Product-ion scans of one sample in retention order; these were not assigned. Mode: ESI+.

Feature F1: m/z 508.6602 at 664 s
• 185.887; 63
• 226.988; 60
• 254.295; 77
• 256.298; 84
• 258.290; 64
• 283.168; 66
• 305.245; 61
• 306.895; 74
• 320.268; 70
• 364.134; 70
• 373.224; 63
• 383.216; 63
• 386.108; 64
• 419.238; 73
• 428.341; 61
• 430.452; 67
• 462.326; 59
• 467.341; 61
• 477.436; 63
• 494.575; 66
• 506.373; 76
• 506.561; 100

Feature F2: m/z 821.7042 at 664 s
• 185.098; 46
• 191.102; 45
• 197.090; 45
• 226.947; 71
• 269.112; 45
• 321.041; 47
• 321.246; 48
• 323.077; 45
• 325.169; 45
• 337.240; 44
• 338.092; 57
• 453.222; 42
• 523.320; 100
• 539.319; 78
• 541.181; 48
• 581.271; 47
• 659.498; 46
• 802.609; 65
• 803.613; 50
• 818.536; 86
• 819.569; 81
• 821.714; 47

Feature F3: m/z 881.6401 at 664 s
• 158.966; 17
• 159.066; 18
• 177.081; 18
• 301.213; 18
• 401.095; 16
• 430.915; 21
• 457.188; 17
• 523.610; 17
• 528.347; 16
• 555.334; 17
• 583.257; 64
• 585.266; 22
• 586.255; 16
• 591.255; 31
• 609.280; 40
• 618.396; 17
• 812.557; 50
• 813.584; 18
• 833.520; 18
• 843.518; 19
• 877.587; 21
• 879.488; 100

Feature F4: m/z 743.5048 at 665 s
• 265.142; 6
• 266.142; 6
• 355.054; 8
• 427.112; 6
• 467.139; 12
• 469.138; 16
• 472.910; 7
• 485.154; 6
• 487.149; 11
• 611.298; 6
• 613.289; 6
• 665.347; 5
• 677.454; 5
• 683.335; 6
• 723.380; 11
• 724.379; 17
• 725.380; 26
• 726.386; 7
• 739.549; 5
• 740.396; 5
• 741.388; 100
• 743.504; 8

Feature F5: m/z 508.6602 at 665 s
• 113.058; 48
• 174.048; 40
• 179.104; 35
• 249.183; 41
• 256.295; 66
• 262.861; 41
• 270.236; 36
• 271.313; 41
• 282.274; 41
• 282.313; 39
• 372.167; 44
• 442.915; 38
• 449.227; 41
• 461.328; 36
• 462.308; 39
• 465.325; 57
• 472.305; 39
• 499.713; 63
• 500.848; 38
• 505.324; 42
• 506.529; 47
• 506.570; 100

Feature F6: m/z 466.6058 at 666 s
• 97.097; 62
• 175.021; 62
• 214.259; 58
• 226.953; 100
• 227.958; 68
• 242.286; 87
• 340.265; 62
• 347.279; 56
• 419.315; 62
• 427.324; 49
• 456.099; 66
• 463.494; 52
• 463.772; 52
• 464.338; 56
• 464.431; 45
• 464.517; 77

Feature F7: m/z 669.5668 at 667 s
• 170.148; 48
• 222.080; 65
• 224.134; 53
• 309.280; 45
• 345.205; 46
• 401.322; 55
• 445.322; 46
• 455.343; 46
• 485.338; 53
• 491.028; 50
• 498.971; 57
• 512.445; 77
• 534.260; 50
• 536.769; 47
• 554.367; 46
• 576.411; 46
• 612.363; 47
• 639.873; 48
• 666.312; 46
• 666.373; 49
• 666.611; 51
• 667.401; 100

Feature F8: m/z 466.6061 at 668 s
• 127.149; 71
• 197.079; 73
• 199.163; 73
• 217.114; 88
• 228.905; 80
• 229.945; 82
• 242.289; 98
• 243.293; 78
• 265.962; 84
• 282.328; 100
• 318.191; 82
• 388.109; 80
• 393.206; 80
• 463.290; 84
• 463.348; 71
• 463.472; 73
• 464.282; 73
• 464.338; 78
• 464.449; 76

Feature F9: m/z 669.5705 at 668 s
• 146.116; 39
• 163.178; 32
• 183.135; 36
• 214.136; 34
• 222.074; 35
• 226.948; 50
• 227.954; 33
• 272.110; 39
• 319.218; 51
• 330.748; 39
• 362.921; 57
• 416.276; 34
• 430.912; 65
• 461.324; 35
• 599.426; 47
• 629.395; 33
• 658.460; 38
• 665.920; 35
• 666.907; 43
• 667.410; 47
• 667.484; 100
• 667.718; 44

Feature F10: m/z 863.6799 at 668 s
• 226.958; 16
• 281.069; 10
• 377.267; 14
• 494.573; 12
• 497.302; 22
• 535.230; 13
• 536.228; 10
• 537.299; 15
• 582.287; 10
• 583.297; 13
• 616.501; 14
• 793.541; 32
• 794.545; 18
• 795.564; 100
• 796.563; 29
• 797.563; 15
• 817.540; 10
• 841.526; 10
• 842.498; 19
• 843.515; 11
• 859.540; 11
• 861.594; 29

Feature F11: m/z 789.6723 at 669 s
• 218.088; 26
• 235.096; 39
• 279.087; 100
• 279.190; 27
• 313.273; 51
• 365.195; 35
• 403.092; 28
• 494.570; 37
• 497.305; 69
• 498.305; 34
• 522.593; 31
• 537.302; 58
• 591.491; 30
• 617.405; 31
• 678.426; 38
• 729.522; 36
• 730.541; 33
• 785.553; 31
• 786.478; 26
• 786.574; 54
• 787.567; 86
• 787.703; 27

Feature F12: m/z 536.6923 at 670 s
• 189.153; 48
• 255.291; 50
• 265.963; 48
• 266.282; 49
• 277.301; 82
• 282.316; 51
• 283.321; 49
• 318.234; 61
• 324.372; 52
• 389.340; 51
• 433.379; 50
• 466.316; 59
• 489.806; 52
• 491.905; 53
• 492.602; 48
• 498.369; 48
• 504.291; 49
• 520.571; 51
• 533.389; 100
• 534.349; 72
• 534.410; 55
• 534.585; 82

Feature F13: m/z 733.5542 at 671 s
• 90.981; 10
• 151.109; 10
• 153.082; 9
• 207.101; 11
• 226.947; 33
• 226.976; 11
• 281.132; 14
• 353.656; 12
• 409.099; 23
• 425.072; 10
• 430.906; 18
• 448.974; 9
• 455.138; 100
• 456.146; 27
• 494.562; 11
• 523.618; 11
• 569.926; 9
• 655.465; 11
• 658.551; 9
• 687.204; 12
• 731.477; 9
• 731.524; 11

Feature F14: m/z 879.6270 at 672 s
• 213.985; 20
• 226.951; 21
• 270.992; 25
• 377.279; 20
• 559.236; 22
• 583.252; 100
• 584.254; 45
• 585.242; 22
• 616.499; 20
• 617.493; 44
• 624.243; 24
• 625.244; 23
• 676.863; 30
• 682.424; 21
• 811.558; 27
• 812.524; 22
• 841.503; 35
• 842.520; 23
• 844.515; 25
• 875.591; 31
• 877.579; 20
• 877.615; 27

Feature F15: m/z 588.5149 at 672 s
• 237.250; 17
• 240.289; 15
• 249.157; 13
• 264.082; 100
• 265.083; 18
• 308.113; 28
• 308.218; 17
• 310.127; 56
• 311.127; 45
• 313.281; 16
• 316.192; 13
• 318.220; 20
• 328.187; 13
• 363.101; 13
• 402.682; 20
• 522.872; 14
• 585.470; 52
• 586.247; 20
• 586.341; 15
• 586.408; 63
• 586.524; 25
• 586.859; 18

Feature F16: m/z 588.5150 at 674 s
• 221.114; 15
• 236.050; 30
• 242.202; 17
• 260.157; 19
• 262.061; 16
• 264.082; 100
• 265.083; 23
• 266.084; 14
• 284.938; 14
• 310.125; 98
• 311.126; 16
• 312.132; 14
• 324.322; 14
• 470.183; 14
• 522.207; 14
• 549.340; 17
• 555.275; 14
• 579.971; 16
• 585.476; 17
• 586.412; 40
• 586.508; 15
• 586.556; 22

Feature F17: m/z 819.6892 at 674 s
• 187.106; 31
• 198.980; 33
• 215.241; 39
• 309.221; 30
• 319.230; 36
• 337.115; 30
• 371.146; 34
• 389.297; 33
• 429.193; 40
• 448.295; 31
• 465.303; 30
• 477.269; 31
• 497.318; 62
• 523.318; 83
• 539.324; 52
• 540.325; 50
• 595.529; 33
• 629.440; 100
• 665.448; 31
• 777.385; 32
• 802.607; 51
• 815.527; 36

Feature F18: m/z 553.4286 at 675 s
• 89.045; 6
• 107.081; 4
• 187.087; 4
• 226.952; 4
• 256.260; 5
• 386.143; 5
• 441.220; 10
• 442.227; 7
• 492.551; 14
• 496.843; 5
• 497.276; 100
• 497.495; 4
• 498.283; 49
• 499.288; 12
• 508.358; 4
• 515.276; 5
• 537.410; 7
• 550.548; 5
• 550.623; 9
• 551.359; 20
• 551.434; 6
• 551.611; 6

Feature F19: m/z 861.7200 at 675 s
• 319.220; 13
• 394.276; 11
• 497.298; 27
• 509.253; 10
• 535.228; 19
• 537.306; 15
• 567.254; 11
• 568.269; 12
• 582.281; 22
• 583.289; 51
• 584.292; 19
• 585.286; 10
• 631.488; 27
• 633.487; 10
• 793.541; 100
• 794.546; 73
• 795.558; 25
• 796.573; 10
• 815.520; 30
• 829.570; 10
• 858.510; 14
• 859.543; 18

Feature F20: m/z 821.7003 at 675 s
• 158.967; 40
• 280.025; 34
• 339.286; 30
• 375.263; 30
• 424.297; 36
• 465.239; 30
• 506.336; 30
• 514.889; 32
• 523.324; 97
• 524.323; 40
• 535.396; 31
• 539.322; 44
• 553.523; 34
• 577.390; 43
• 616.451; 32
• 618.494; 31
• 639.389; 36
• 776.547; 38
• 802.611; 31
• 817.545; 48
• 818.614; 82
• 819.567; 100

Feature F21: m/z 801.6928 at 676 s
• 140.115; 54
• 146.119; 70
• 154.086; 61
• 159.074; 58
• 226.953; 100
• 247.088; 60
• 271.073; 57
• 294.818; 55
• 357.224; 64
• 386.104; 55
• 459.257; 58
• 498.326; 67
• 498.901; 88
• 552.358; 55
• 634.868; 55
• 670.622; 64
• 673.401; 58
• 735.524; 55
• 761.608; 58
• 797.605; 60
• 799.479; 94
• 799.510; 88

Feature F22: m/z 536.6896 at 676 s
• 129.983; 52
• 189.940; 48
• 200.950; 52
• 226.955; 48
• 238.143; 49
• 249.116; 48
• 252.878; 58
• 271.113; 61
• 284.337; 58
• 312.248; 60
• 350.207; 55
• 431.248; 56
• 435.411; 51
• 465.324; 54
• 466.695; 48
• 478.544; 52
• 494.375; 51
• 497.353; 48
• 497.793; 56
• 533.335; 85
• 534.309; 100
• 534.416; 67

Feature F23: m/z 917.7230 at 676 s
• 480.250; 14
• 503.243; 31
• 504.241; 18
• 521.251; 24
• 547.230; 18
• 551.257; 31
• 552.267; 61
• 565.242; 41
• 566.250; 16
• 579.257; 100
• 580.260; 40
• 606.247; 20
• 607.254; 56
• 608.254; 27
• 638.268; 18
• 639.279; 99
• 640.281; 50
• 641.291; 15
• 799.549; 20
• 885.552; 35
• 886.555; 33
• 915.605; 24

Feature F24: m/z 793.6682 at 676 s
• 177.168; 9
• 185.041; 9
• 217.090; 10
• 226.952; 9
• 239.238; 16
• 243.082; 11
• 251.086; 15
• 263.120; 9
• 319.221; 22
• 495.290; 10
• 497.308; 100
• 498.309; 43
• 537.299; 33
• 538.171; 12
• 538.315; 17
• 574.873; 10
• 613.474; 11
• 730.534; 11
• 761.520; 9
• 789.539; 33
• 790.541; 35
• 791.532; 29

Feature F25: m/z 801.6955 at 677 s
• 122.095; 34
• 135.078; 40
• 154.034; 40
• 184.075; 37
• 195.000; 100
• 198.975; 34
• 226.947; 56
• 339.197; 37
• 340.044; 38
• 351.224; 37
• 498.896; 36
• 520.594; 36
• 521.362; 38
• 522.593; 42
• 523.131; 37
• 669.479; 35
• 733.560; 40
• 782.714; 40
• 791.939; 40
• 796.639; 36
• 797.550; 43
• 799.540; 36

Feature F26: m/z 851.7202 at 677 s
• 315.107; 17
• 373.102; 21
• 413.215; 34
• 415.211; 21
• 537.285; 17
• 537.334; 46
• 538.345; 39
• 596.363; 19
• 609.357; 100
• 610.366; 32
• 623.367; 17
• 631.482; 30
• 651.407; 34
• 665.420; 30
• 672.530; 19
• 680.439; 33
• 781.412; 19
• 791.519; 23
• 833.567; 33
• 835.573; 23
• 847.482; 22
• 849.579; 29

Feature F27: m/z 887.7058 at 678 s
• 375.281; 14
• 395.358; 18
• 438.498; 21
• 490.217; 16
• 494.565; 17
• 531.234; 39
• 549.248; 34
• 550.249; 15
• 559.232; 28
• 591.257; 85
• 592.259; 64
• 593.260; 15
• 608.254; 37
• 609.269; 100
• 610.270; 39
• 611.289; 16
• 617.344; 14
• 805.564; 14
• 821.583; 14
• 870.552; 17
• 883.731; 21
• 885.551; 14

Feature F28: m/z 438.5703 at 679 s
• 212.235; 79
• 214.252; 64
• 269.731; 79
• 270.311; 96
• 327.389; 66
• 340.362; 73
• 371.161; 63
• 373.110; 86
• 424.422; 100
• 432.032; 82

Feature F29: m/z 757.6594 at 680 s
• 133.094; 40
• 135.038; 43
• 221.156; 43
• 230.074; 48
• 236.141; 36
• 294.103; 45
• 324.942; 45
• 335.078; 36
• 340.329; 38
• 351.272; 44
• 404.191; 38
• 430.272; 43
• 494.555; 40
• 497.153; 68
• 513.208; 42
• 629.392; 48
• 630.411; 38
• 672.379; 40
• 701.117; 47
• 754.356; 59
• 755.389; 100
• 755.530; 67

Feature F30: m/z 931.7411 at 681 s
• 504.245; 20
• 520.243; 15
• 521.254; 24
• 537.230; 18
• 565.243; 67
• 565.271; 69
• 566.286; 64
• 567.249; 19
• 593.271; 64
• 594.277; 48
• 595.288; 21
• 606.241; 18
• 607.252; 66
• 608.252; 24
• 653.295; 100
• 654.299; 27
• 659.279; 16
• 793.540; 16
• 800.531; 13
• 844.588; 19
• 871.568; 15
• 885.547; 21

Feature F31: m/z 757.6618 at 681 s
• 194.999; 45
• 208.995; 39
• 237.253; 44
• 259.031; 43
• 317.091; 50
• 387.203; 61
• 396.234; 41
• 426.225; 39
• 457.305; 49
• 463.141; 47
• 494.547; 44
• 499.164; 44
• 712.397; 44
• 738.315; 47
• 753.388; 44
• 754.025; 44
• 754.468; 65
• 755.394; 100
• 755.506; 60
• 755.568; 71
• 755.785; 77
• 755.906; 39

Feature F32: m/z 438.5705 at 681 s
• 156.098; 60
• 214.252; 100
• 232.007; 67
• 242.277; 51
• 354.214; 67
• 360.013; 69
• 371.176; 40

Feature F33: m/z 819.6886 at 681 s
• 181.048; 31
• 208.064; 38
• 226.946; 77
• 242.925; 34
• 313.279; 33
• 338.109; 33
• 342.054; 30
• 448.261; 35
• 496.598; 36
• 502.335; 35
• 523.328; 47
• 523.604; 52
• 524.322; 32
• 537.313; 53
• 539.242; 33
• 630.442; 36
• 686.583; 34
• 687.433; 35
• 705.425; 41
• 802.496; 31
• 816.485; 32
• 817.575; 100

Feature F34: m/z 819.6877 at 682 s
• 146.116; 34
• 181.128; 33
• 223.139; 33
• 226.964; 37
• 227.201; 40
• 287.041; 36
• 319.220; 31
• 445.354; 38
• 523.319; 100
• 537.302; 37
• 538.263; 41
• 539.335; 34
• 616.455; 40
• 629.429; 55
• 657.493; 38
• 665.434; 37
• 681.477; 37
• 704.563; 32
• 803.669; 31
• 816.521; 49
• 817.551; 60
• 817.635; 34

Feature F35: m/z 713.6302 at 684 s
• 116.104; 55
• 149.056; 51
• 206.083; 49
• 215.151; 46
• 226.973; 48
• 236.130; 49
• 239.164; 46
• 251.124; 46
• 291.190; 46
• 318.116; 48
• 323.098; 49
• 350.199; 46
• 430.096; 46
• 439.198; 47
• 537.400; 60
• 557.362; 45
• 626.337; 54
• 645.474; 46
• 651.421; 51
• 668.783; 53
• 694.558; 63
• 711.531; 100

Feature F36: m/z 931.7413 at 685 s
• 503.242; 44
• 504.242; 20
• 520.248; 17
• 521.249; 28
• 565.247; 89
• 565.269; 78
• 566.282; 76
• 567.284; 25
• 593.271; 78
• 594.280; 58
• 606.248; 18
• 607.254; 68
• 608.253; 22
• 609.260; 19
• 653.295; 100
• 654.297; 52
• 655.298; 22
• 659.283; 38
• 799.547; 42
• 844.563; 17
• 885.554; 41
• 886.554; 23

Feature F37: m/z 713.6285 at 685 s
• 125.040; 86
• 158.074; 91
• 297.036; 92
• 312.294; 73
• 388.783; 70
• 397.356; 94
• 433.185; 75
• 436.193; 66
• 447.209; 77
• 508.380; 77
• 513.337; 97
• 536.621; 70
• 563.678; 69
• 582.946; 78
• 646.686; 86
• 650.837; 75
• 664.463; 78
• 708.288; 67
• 710.583; 66
• 711.379; 100
• 711.429; 94
• 711.473; 80

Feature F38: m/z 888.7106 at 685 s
• 158.962; 19
• 226.953; 31
• 459.215; 17
• 531.238; 40
• 548.236; 16
• 549.242; 33
• 550.271; 16
• 559.237; 17
• 578.247; 17
• 591.260; 100
• 592.265; 58
• 593.271; 16
• 608.265; 39
• 609.266; 86
• 610.273; 48
• 611.283; 17
• 819.566; 17
• 821.560; 21
• 825.573; 17
• 884.616; 18
• 885.621; 31
• 886.579; 23

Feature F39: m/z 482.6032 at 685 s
• 80.062; 9
• 179.085; 13
• 186.098; 11
• 195.123; 13
• 218.062; 10
• 227.246; 10
• 228.228; 9
• 234.222; 10
• 244.172; 9
• 254.281; 10
• 255.317; 12
• 256.999; 10
• 258.275; 10
• 282.311; 9
• 324.369; 14
• 349.232; 14
• 417.259; 10
• 447.061; 9
• 464.520; 14
• 479.428; 12
• 480.113; 10
• 480.548; 100

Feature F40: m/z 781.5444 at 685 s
• 226.947; 26
• 237.112; 21
• 271.080; 24
• 271.140; 23
• 295.147; 83
• 296.154; 28
• 417.224; 35
• 497.147; 97
• 498.146; 23
• 499.148; 100
• 499.206; 24
• 500.151; 34
• 581.362; 21
• 617.361; 20
• 634.397; 22
• 648.393; 20
• 672.428; 24
• 762.623; 23
• 777.568; 32
• 778.003; 29
• 778.488; 23
• 779.513; 25

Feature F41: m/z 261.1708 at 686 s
• 131.081; 47
• 165.134; 46
• 180.981; 41
• 188.984; 56
• 193.990; 48
• 202.853; 41
• 222.101; 50
• 252.846; 52
• 259.031; 60
• 259.112; 100

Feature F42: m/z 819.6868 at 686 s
• 148.869; 54
• 221.108; 57
• 226.948; 92
• 227.198; 100
• 237.238; 58
• 242.896; 52
• 285.130; 81
• 299.160; 54
• 382.297; 54
• 430.916; 53
• 448.906; 53
• 458.337; 60
• 470.218; 75
• 523.315; 83
• 524.347; 67
• 570.311; 71
• 643.441; 53
• 695.425; 64
• 760.340; 55
• 816.519; 64
• 817.528; 64
• 817.614; 70

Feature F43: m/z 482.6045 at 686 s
• 92.037; 5
• 135.004; 5
• 158.971; 4
• 173.146; 4
• 254.145; 6
• 254.281; 15
• 256.307; 5
• 270.310; 5
• 271.326; 5
• 298.310; 5
• 347.316; 5
• 351.060; 4
• 415.043; 5
• 441.288; 6
• 442.297; 5
• 447.070; 5
• 464.518; 5
• 465.516; 6
• 479.250; 5
• 479.345; 4
• 479.951; 4
• 480.549; 100

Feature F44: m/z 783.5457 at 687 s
• 109.098; 28
• 158.966; 60
• 195.006; 28
• 226.951; 55
• 236.105; 26
• 295.151; 40
• 399.221; 26
• 417.228; 30
• 497.149; 79
• 499.151; 58
• 511.156; 51
• 513.180; 40
• 539.321; 33
• 576.411; 28
• 682.263; 27
• 701.495; 26
• 719.528; 39
• 765.415; 28
• 779.513; 39
• 781.427; 100
• 781.542; 30
• 783.549; 41

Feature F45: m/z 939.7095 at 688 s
• 226.951; 11
• 430.916; 9
• 494.564; 10
• 514.228; 23
• 522.591; 9
• 525.217; 9
• 537.225; 13
• 557.246; 10
• 567.233; 13
• 573.242; 14
• 574.253; 9
• 617.272; 9
• 629.235; 100
• 630.235; 36
• 631.236; 12
• 634.868; 10
• 659.284; 30
• 660.281; 10
• 661.264; 11
• 771.500; 11
• 835.420; 12
• 937.577; 51

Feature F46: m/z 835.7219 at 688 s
• 158.962; 29
• 226.951; 100
• 297.136; 14
• 331.193; 13
• 332.211; 14
• 354.309; 13
• 498.898; 17
• 523.313; 14
• 537.344; 37
• 538.343; 28
• 539.321; 34
• 540.326; 28
• 566.888; 25
• 657.321; 14
• 664.422; 14
• 673.534; 15
• 702.860; 17
• 764.551; 17
• 766.567; 21
• 832.614; 21
• 833.606; 17
• 833.622; 29

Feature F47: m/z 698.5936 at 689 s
• 196.136; 22
• 198.055; 22
• 207.101; 20
• 226.948; 77
• 227.948; 21
• 263.186; 20
• 343.123; 20
• 362.926; 36
• 379.202; 20
• 401.345; 22
• 430.911; 100
• 436.334; 21
• 437.220; 20
• 472.910; 21
• 498.907; 46
• 566.890; 29
• 629.464; 21
• 630.898; 24
• 669.474; 22
• 695.450; 32
• 695.512; 32
• 696.651; 20

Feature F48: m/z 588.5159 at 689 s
• 227.148; 4
• 235.184; 3
• 249.208; 3
• 251.185; 3
• 285.168; 3
• 287.225; 4
• 310.194; 100
• 311.200; 9
• 353.026; 4
• 388.937; 7
• 397.462; 4
• 405.273; 4
• 464.053; 4
• 481.086; 4
• 507.423; 4
• 540.568; 4
• 553.049; 5
• 554.012; 3
• 585.156; 4
• 585.529; 3
• 585.586; 5
• 586.685; 4

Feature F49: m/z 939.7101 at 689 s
• 227.002; 22
• 295.013; 12
• 514.349; 19
• 537.349; 24
• 538.354; 17
• 557.387; 17
• 558.352; 13
• 567.363; 16
• 568.369; 14
• 570.356; 22
• 585.379; 16
• 613.384; 12
• 618.419; 12
• 629.379; 100
• 630.384; 48
• 631.390; 10
• 659.429; 36
• 660.434; 17
• 661.414; 24
• 771.014; 12
• 936.823; 13
• 937.801; 50

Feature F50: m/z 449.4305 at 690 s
• 107.989; 82
• 150.057; 64
• 159.002; 78
• 169.081; 60
• 173.117; 93
• 177.030; 93
• 260.094; 64
• 269.927; 69
• 313.245; 69
• 330.048; 64
• 340.221; 76
• 370.889; 96
• 371.284; 100
• 382.396; 84
• 385.260; 84
• 407.360; 91
• 423.406; 85
• 446.346; 65
• 447.260; 78
• 447.310; 89
• 447.412; 69
• 447.483; 69

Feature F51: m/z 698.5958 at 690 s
• 95.106; 28
• 171.177; 28
• 227.002; 89
• 295.203; 32
• 296.319; 35
• 311.230; 30
• 317.309; 34
• 354.119; 34
• 369.285; 30
• 431.013; 100
• 432.008; 28
• 567.007; 39
• 622.586; 32
• 627.666; 32
• 635.021; 38
• 669.631; 28
• 675.676; 32
• 679.883; 28
• 695.643; 30
• 696.128; 30
• 696.675; 44
• 696.911; 29

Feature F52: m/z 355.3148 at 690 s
• 149.986; 75
• 151.009; 81
• 159.007; 100
• 213.143; 91
• 227.004; 91
• 245.199; 79
• 247.295; 70
• 260.181; 70
• 277.251; 94
• 284.232; 68
• 353.238; 87
• 353.318; 74

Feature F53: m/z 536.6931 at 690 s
• 172.897; 75
• 227.002; 56
• 239.203; 57
• 266.021; 58
• 283.356; 65
• 301.293; 58
• 311.356; 56
• 419.010; 60
• 438.364; 69
• 453.672; 61
• 453.898; 60
• 489.918; 57
• 492.348; 56
• 517.538; 61
• 533.453; 76
• 533.490; 57
• 533.567; 93
• 533.602; 76
• 533.640; 56
• 533.985; 56
• 534.564; 69
• 534.686; 100

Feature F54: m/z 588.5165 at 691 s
• 164.103; 9
• 167.159; 10
• 226.203; 11
• 241.160; 9
• 252.931; 11
• 264.148; 14
• 274.985; 9
• 310.195; 100
• 349.403; 10
• 450.467; 9
• 463.288; 8
• 463.395; 9
• 489.850; 9
• 499.437; 9
• 540.792; 9
• 551.466; 8
• 553.511; 12
• 553.937; 9
• 585.713; 9
• 586.580; 13
• 586.739; 12
• 586.980; 9

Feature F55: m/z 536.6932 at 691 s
• 135.032; 10
• 182.188; 11
• 191.191; 10
• 196.163; 11
• 209.129; 10
• 213.180; 10
• 285.358; 10
• 318.870; 14
• 325.676; 9
• 357.959; 9
• 371.237; 10
• 401.359; 9
• 417.397; 10
• 434.338; 9
• 473.146; 9
• 520.696; 13
• 533.684; 15
• 533.799; 10
• 533.983; 12
• 534.464; 11
• 534.577; 9
• 536.699; 100

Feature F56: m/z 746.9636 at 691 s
• 158.999; 6
• 200.144; 5
• 200.994; 10
• 227.000; 9
• 271.032; 7
• 305.240; 8
• 340.381; 6
• 381.394; 5
• 403.447; 6
• 423.302; 5
• 494.433; 5
• 494.685; 9
• 519.458; 5
• 533.380; 6
• 541.195; 6
• 681.526; 8
• 687.572; 6
• 692.984; 6
• 709.539; 100
• 710.546; 27
• 711.541; 21
• 744.993; 10

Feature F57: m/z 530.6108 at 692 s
• 132.074; 31
• 141.089; 34
• 158.962; 100
• 184.885; 31
• 226.949; 51
• 227.952; 26
• 282.313; 29
• 303.108; 27
• 325.031; 40
• 337.274; 35
• 349.673; 30
• 368.878; 33
• 382.263; 29
• 423.344; 28
• 445.356; 27
• 459.711; 36
• 492.030; 33
• 516.920; 35
• 528.293; 51
• 528.535; 28

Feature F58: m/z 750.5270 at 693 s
• 203.959; 6
• 251.227; 7
• 369.184; 7
• 375.080; 6
• 417.216; 9
• 427.107; 11
• 430.916; 6
• 494.571; 6
• 497.151; 11
• 499.358; 8
• 613.396; 7
• 621.305; 6
• 683.460; 6
• 693.352; 17
• 709.378; 100
• 710.379; 78
• 711.380; 64
• 712.378; 22
• 746.843; 28
• 747.848; 36
• 748.404; 9
• 748.851; 17

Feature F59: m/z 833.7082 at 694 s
• 158.964; 65
• 294.950; 37
• 319.225; 86
• 320.229; 34
• 320.291; 36
• 362.920; 52
• 430.918; 50
• 438.309; 33
• 498.912; 57
• 522.598; 46
• 537.241; 34
• 537.300; 91
• 538.297; 85
• 539.315; 37
• 560.387; 34
• 566.889; 100
• 664.431; 86
• 665.419; 39
• 671.521; 40
• 764.563; 82
• 765.565; 54
• 830.500; 34

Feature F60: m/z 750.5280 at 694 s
• 158.963; 5
• 226.953; 5
• 423.127; 6
• 462.233; 4
• 511.384; 5
• 576.356; 4
• 645.459; 5
• 653.306; 5
• 655.325; 6
• 693.350; 7
• 694.346; 6
• 709.377; 100
• 710.380; 78
• 711.380; 68
• 712.384; 25
• 713.378; 6
• 746.847; 22
• 747.458; 5
• 747.519; 5
• 747.853; 26
• 748.513; 5
• 748.846; 5

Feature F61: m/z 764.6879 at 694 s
• 126.969; 49
• 206.951; 57
• 224.172; 48
• 226.947; 76
• 244.138; 52
• 317.175; 48
• 346.910; 48
• 362.936; 50
• 365.142; 56
• 410.839; 62
• 430.914; 63
• 492.292; 57
• 498.906; 49
• 511.326; 71
• 513.154; 97
• 569.411; 50
• 661.934; 50
• 698.478; 50
• 723.383; 54
• 733.449; 53
• 733.482; 100
• 761.402; 49

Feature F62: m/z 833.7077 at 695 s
• 158.962; 31
• 226.950; 94
• 319.222; 69
• 375.257; 50
• 494.342; 29
• 498.901; 35
• 537.321; 71
• 564.204; 43
• 566.882; 30
• 597.366; 36
• 616.461; 28
• 634.879; 46
• 671.511; 48
• 698.476; 31
• 744.557; 29
• 764.564; 94
• 765.565; 100
• 766.569; 58
• 799.998; 33
• 811.000; 29
• 821.579; 32
• 831.500; 28

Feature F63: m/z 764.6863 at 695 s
• 95.086; 49
• 111.119; 41
• 263.162; 50
• 310.144; 40
• 336.925; 44
• 372.203; 40
• 373.202; 54
• 424.245; 50
• 434.260; 45
• 508.611; 45
• 527.397; 49
• 533.323; 42
• 541.632; 44
• 631.510; 44
• 691.444; 46
• 698.490; 41
• 698.996; 40
• 719.376; 46
• 760.857; 83
• 761.467; 46
• 761.850; 45
• 762.543; 100

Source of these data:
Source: Cyanobacteria
Acquired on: maXis
Preparation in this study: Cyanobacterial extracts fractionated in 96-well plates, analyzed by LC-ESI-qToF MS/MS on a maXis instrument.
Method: LC-ESI-qToF MS/MS, maXis
Title: Cyanobacteria
